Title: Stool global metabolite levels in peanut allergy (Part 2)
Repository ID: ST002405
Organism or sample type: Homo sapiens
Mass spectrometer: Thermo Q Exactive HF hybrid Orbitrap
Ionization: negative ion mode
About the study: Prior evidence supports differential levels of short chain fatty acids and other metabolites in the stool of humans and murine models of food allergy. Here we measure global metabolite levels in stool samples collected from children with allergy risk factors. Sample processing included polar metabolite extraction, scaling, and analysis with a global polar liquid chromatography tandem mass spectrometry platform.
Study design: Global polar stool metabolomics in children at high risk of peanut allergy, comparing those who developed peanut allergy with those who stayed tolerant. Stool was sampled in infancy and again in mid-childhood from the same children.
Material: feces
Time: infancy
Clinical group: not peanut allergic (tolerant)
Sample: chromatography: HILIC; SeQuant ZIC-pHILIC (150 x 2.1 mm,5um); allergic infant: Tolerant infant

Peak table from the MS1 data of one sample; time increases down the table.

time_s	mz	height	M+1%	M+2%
569	190.072	3.6e5	5	-
571	171.041	9.8e5	4	2
572	185.012	5.2e6	3	3
572	184.000	2.2e5	-	-
574	180.066	2.7e6	6	-
575	190.093	1.1e6	-	-
575	247.046	3.2e5	4	-
576	495.099	2.1e5	19	9
579	135.029	4.0e6	2	-
579	175.061	3.8e6	5	-
583	173.081	5.9e5	6	-
583	356.120	2.1e5	11	-
586	163.061	1.4e6	3	-
586	283.078	1.1e6	5	1
586	167.020	2.7e5	4	-
591	223.046	3.4e6	4	-
592	386.131	1.7e6	9	2
592	323.098	4.9e5	11	3
593	165.078	3.0e5	6	-
596	165.040	2.8e7	5	1
598	206.103	1.9e6	5	-
598	144.102	7.8e5	5	-
598	249.061	3.4e5	6	-
598	165.001	3.1e5	6	-
603	149.045	9.4e5	3	-
603	173.093	8.6e5	4	-
607	256.059	3.9e5	8	27
612	189.040	5.8e5	-	-
613	179.056	5.2e6	4	1
613	289.104	2.0e5	10	-
614	96.969	1.1e7	1	38
614	197.808	2.8e6	-	-
614	195.810	2.2e6	-	-
614	199.805	1.3e6	-	-
614	162.838	3.6e5	-	-
614	160.841	3.4e5	-	-
616	202.072	5.5e6	6	1
617	129.018	4.3e5	-	-
621	138.019	1.4e6	2	-
621	245.114	2.8e5	9	-
625	321.083	2.0e6	8	-
629	308.099	6.4e5	7	-
630	115.003	4.0e5	2	-
635	205.035	1.1e7	7	1
635	111.008	2.8e5	5	-
637	290.088	3.2e5	11	-
638	179.056	4.6e6	4	-
638	587.147	5.4e5	21	5
638	417.096	2.6e5	33	-
639	102.055	1.1e6	2	-
644	175.061	2.6e5	5	-
648	163.061	4.4e5	4	-
648	90.970	4.1e5	-	-
650	233.030	1.0e6	5	-
650	242.052	2.7e5	5	-
655	139.984	5.0e5	-	-
655	298.114	3.0e5	9	-
656	118.050	2.7e6	1	-
656	123.060	7.6e5	-	-
658	173.045	2.0e5	6	-
659	195.051	1.0e6	4	3
660	163.073	1.8e6	-	-
660	154.061	1.5e6	4	2
660	131.034	2.4e5	-	-
662	226.039	1.7e6	4	3
662	130.088	2.6e5	-	-
667	161.045	3.8e6	4	1
667	177.022	1.2e6	5	3
667	214.044	4.2e5	6	-
668	130.061	3.8e7	3	-
668	88.039	2.8e7	3	-
668	165.019	1.4e7	6	-
668	261.132	2.1e6	6	-
668	152.043	1.3e6	-	-
668	121.029	1.2e6	5	-
668	283.113	9.1e5	6	-
668	392.201	3.3e5	15	-
668	112.051	2.6e5	-	-
668	131.058	2.3e5	-	-
670	130.088	4.0e5	3	-
671	88.054	3.6e5	-	-
678	146.045	1.5e7	3	-
678	193.035	1.0e6	5	-
678	168.027	2.3e5	-	-
679	123.981	2.8e5	-	-
682	173.009	4.3e5	5	-
682	271.061	3.4e5	7	-
683	111.008	8.4e5	-	-
685	188.056	1.0e7	5	-
685	339.093	2.8e6	9	-
685	163.999	5.1e5	-	-
685	313.071	2.6e5	14	-
686	124.006	5.2e7	2	5
686	249.022	3.4e6	2	5
686	207.989	3.0e5	-	-
686	125.006	2.3e5	-	-
686	209.045	2.1e5	10	-
689	167.997	3.0e5	-	-
689	123.982	3.0e5	-	-
690	93.034	2.6e5	-	-
